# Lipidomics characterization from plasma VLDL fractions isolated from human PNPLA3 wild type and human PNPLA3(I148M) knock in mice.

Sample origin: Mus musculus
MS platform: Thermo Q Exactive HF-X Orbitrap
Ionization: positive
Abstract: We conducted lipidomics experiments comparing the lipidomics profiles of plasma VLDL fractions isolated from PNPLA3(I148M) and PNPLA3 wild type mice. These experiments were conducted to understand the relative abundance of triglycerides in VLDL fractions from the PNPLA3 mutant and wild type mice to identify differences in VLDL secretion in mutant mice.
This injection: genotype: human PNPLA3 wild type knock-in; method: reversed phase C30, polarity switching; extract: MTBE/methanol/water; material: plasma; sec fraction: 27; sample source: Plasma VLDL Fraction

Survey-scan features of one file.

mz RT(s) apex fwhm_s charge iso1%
755.561 527 2.2e6 7 1 46
480.278 527 1.2e6 8 1 30
393.339 573 1.3e6 4 - -
201.135 605 1.5e6 461 - -
657.594 615 2.5e6 38 - -
679.576 615 1.6e6 43 - -
658.597 618 1.2e6 42 - -
780.555 626 4.2e6 11 1 49
701.561 633 9.6e6 9 1 43
804.555 633 8.8e6 11 1 51
854.571 635 3.9e6 10 1 60
754.539 645 1.1e6 11 1 45
801.599 654 1.3e6 10 1 44
608.466 654 1.2e6 11 1 41
830.570 657 1.3e7 11 1 52
780.555 657 1.0e7 11 1 49
730.539 660 3.6e6 11 1 44
756.555 670 3.5e7 17 1 47
689.560 670 4.3e6 10 1 39
494.566 673 2.5e6 8 1 41
804.555 674 3.0e6 11 1 49
792.555 675 2.9e6 9 1 51
806.570 677 3.3e7 10 1 52
366.321 677 1.4e6 343 - -
876.561 686 4.1e6 7 1 52
253.091 686 2.7e6 339 1 8
599.504 686 1.6e6 8 1 41
780.555 688 1.5e7 11 1 50
724.605 691 3.7e6 40 - -
782.570 692 4.0e7 11 1 47
723.602 694 7.8e6 39 - -
902.576 694 3.1e6 8 1 51
267.106 694 2.7e6 339 - -
239.112 694 2.6e6 247 1 9
225.096 696 1.3e6 338 - -
852.560 696 1.4e6 7 1 53
768.555 698 2.8e6 10 1 46
327.250 703 1.3e6 221 - -
832.586 703 1.9e6 11 1 52
225.171 707 3.7e6 323 - -
794.570 707 1.7e6 13 1 48
322.295 707 1.5e6 479 1 21
211.155 707 1.4e6 334 - -
744.555 714 6.9e6 11 1 49
756.555 715 1.9e7 10 1 48
707.607 720 2.0e7 10 1 48
685.625 721 2.7e7 31 1 51
702.652 721 4.2e6 30 1 49
729.662 721 3.4e6 5 1 47
773.688 722 7.2e6 7 1 51
245.125 722 2.7e6 486 1 12
745.695 722 1.3e6 6 1 53
665.656 723 7.9e6 27 - -
667.614 723 1.5e6 14 - -
770.570 724 4.2e6 16 1 48
725.558 724 2.1e6 11 1 47
703.575 724 7.5e7 11 1 45
810.582 725 3.7e6 14 1 15
201.895 725 2.8e6 11 - -
806.570 726 7.2e8 13 1 51
201.644 726 5.4e6 11 2 14
422.762 726 1.3e6 14 - -
829.053 726 1.2e6 8 - -
817.559 727 2.4e6 11 2 107
809.579 728 2.2e7 14 - -
201.638 728 8.0e6 12 2 13
201.888 728 4.1e6 11 - -
807.484 728 2.4e6 13 - -
806.685 728 1.9e6 11 1 43
806.659 729 5.1e6 12 1 48
844.527 729 1.2e6 11 1 45
806.642 730 3.7e6 11 1 42
828.552 732 2.1e7 14 1 50
666.659 732 4.0e6 25 - -
706.538 732 2.7e6 11 1 36
755.555 732 1.4e6 7 - -
376.395 732 6.8e6 5 1 28
832.585 735 1.5e8 11 1 53
854.567 735 5.6e6 9 1 50
760.630 735 4.6e6 7 1 38
208.142 735 1.3e6 10 2 20
738.647 736 1.4e8 9 1 45
394.348 736 1.4e6 18 - -
737.641 737 6.0e6 10 - -
792.591 737 3.0e6 9 1 52
201.135 737 1.5e6 14 - -
267.106 738 8.1e6 11 1 11
890.577 738 1.5e6 10 1 57
253.091 738 8.0e6 11 1 9
225.096 738 3.9e6 11 1 7
338.342 738 1.2e6 16 - -
211.155 738 1.1e6 15 - -
211.117 738 1.1e6 11 - -
239.111 739 7.0e6 11 1 8
764.545 739 4.3e6 5 1 50
225.171 739 3.0e6 18 - -
805.623 739 1.5e6 8 - -
759.588 740 4.1e7 7 1 42
570.547 740 3.0e7 7 1 40
707.606 740 1.2e7 13 1 48
742.561 740 8.3e6 7 1 44
723.602 740 6.8e6 11 - -
217.130 740 4.0e6 18 1 11
830.626 740 1.4e6 7 1 55
305.268 740 1.2e6 17 - -
732.554 741 3.2e7 9 1 45
369.351 741 1.3e7 11 1 34
569.541 741 2.2e6 7 - -
703.626 741 2.0e6 12 1 42
271.151 741 1.3e6 14 - -
739.600 741 1.2e6 8 1 40
729.591 742 5.6e6 10 1 53
729.662 742 2.2e6 14 1 48
745.657 742 1.4e6 13 1 48
724.606 743 3.3e6 13 1 28
610.185 745 2.3e6 7 1 61
789.684 745 1.8e6 18 - -
764.523 746 3.1e7 7 1 45
858.600 746 2.2e6 8 1 54
804.552 750 2.0e7 13 1 46
782.570 751 8.6e8 10 1 49
793.561 751 3.6e6 10 2 85
410.762 751 1.6e6 11 2 55
801.544 751 1.2e6 9 2 98
820.525 751 1.1e6 12 - -
805.053 751 1.1e6 10 - -
790.538 753 4.3e6 8 1 51
783.505 753 2.1e6 11 - -
202.142 756 1.6e6 9 - -
808.585 757 1.7e8 9 1 51
830.567 757 6.1e6 7 1 50
723.601 757 1.6e6 5 1 42
707.606 757 1.2e6 5 1 48
202.148 757 1.2e6 9 - -
267.106 758 1.3e6 7 - -
820.586 760 3.9e6 9 1 56
782.061 760 1.3e6 6 - -
758.466 761 2.1e6 13 2 66
1159.331 761 1.2e6 13 1 80
758.570 763 1.2e9 11 1 47
758.189 763 1.7e6 9 2 124
796.526 763 1.3e6 15 - -
769.561 765 3.1e6 14 2 104
759.604 765 2.9e6 5 1 54
1148.342 765 1.8e6 11 2 125
758.743 765 1.6e6 13 - -
705.590 765 1.6e6 10 1 47
777.542 765 1.3e6 13 2 111
758.168 765 1.1e6 6 - -
1159.834 766 1.6e6 8 1 56
398.762 766 1.3e6 14 2 58
758.720 766 1.3e6 10 - -
780.552 767 2.0e7 16 1 51
784.585 771 1.6e8 12 1 49
740.523 771 7.2e6 7 1 46
522.598 771 5.3e6 8 1 43
834.602 771 4.8e6 11 1 56
790.575 772 4.2e6 11 1 46
663.454 776 1.1e7 17 1 49
680.481 776 8.5e6 19 1 48
766.538 776 6.8e6 7 1 49
789.683 776 1.6e6 32 - -
773.688 776 1.5e6 35 1 51
751.519 777 8.0e6 14 1 48
225.096 777 1.3e6 12 - -
723.515 778 2.1e6 17 1 59
685.436 779 3.8e6 11 1 47
745.657 779 1.4e6 12 1 50
837.591 779 1.2e6 11 1 55
747.523 780 2.0e6 11 1 77
707.492 780 1.5e6 12 1 43
726.463 780 1.2e6 9 1 46
820.586 781 8.6e6 9 1 53
723.602 781 8.2e6 11 1 52
707.607 781 5.1e6 10 1 48
225.171 781 2.6e6 13 - -
211.155 781 1.2e6 13 1 13
239.111 782 2.4e6 13 1 11
271.151 782 1.3e6 12 - -
716.523 785 4.6e6 7 1 44
796.585 785 5.8e6 9 1 56
775.596 786 9.1e6 12 1 42
753.614 788 3.3e8 10 1 46
752.608 788 2.1e7 10 - -
975.628 789 1.9e6 8 1 55
904.592 790 4.9e7 8 1 54
627.535 790 1.7e7 8 1 45
887.565 790 1.1e7 8 1 52
909.547 790 3.2e6 8 1 57
742.539 791 1.9e6 8 1 47
784.586 792 1.2e8 11 1 49
792.590 793 8.2e6 12 1 57
746.571 793 5.8e6 11 1 44
748.529 795 1.0e7 7 1 47
818.606 795 6.1e6 11 1 52
810.600 796 1.4e7 15 1 48
745.657 799 1.4e6 14 1 48
774.545 799 1.4e6 10 1 61
723.602 800 9.3e6 38 - -
766.575 800 8.8e6 12 1 52
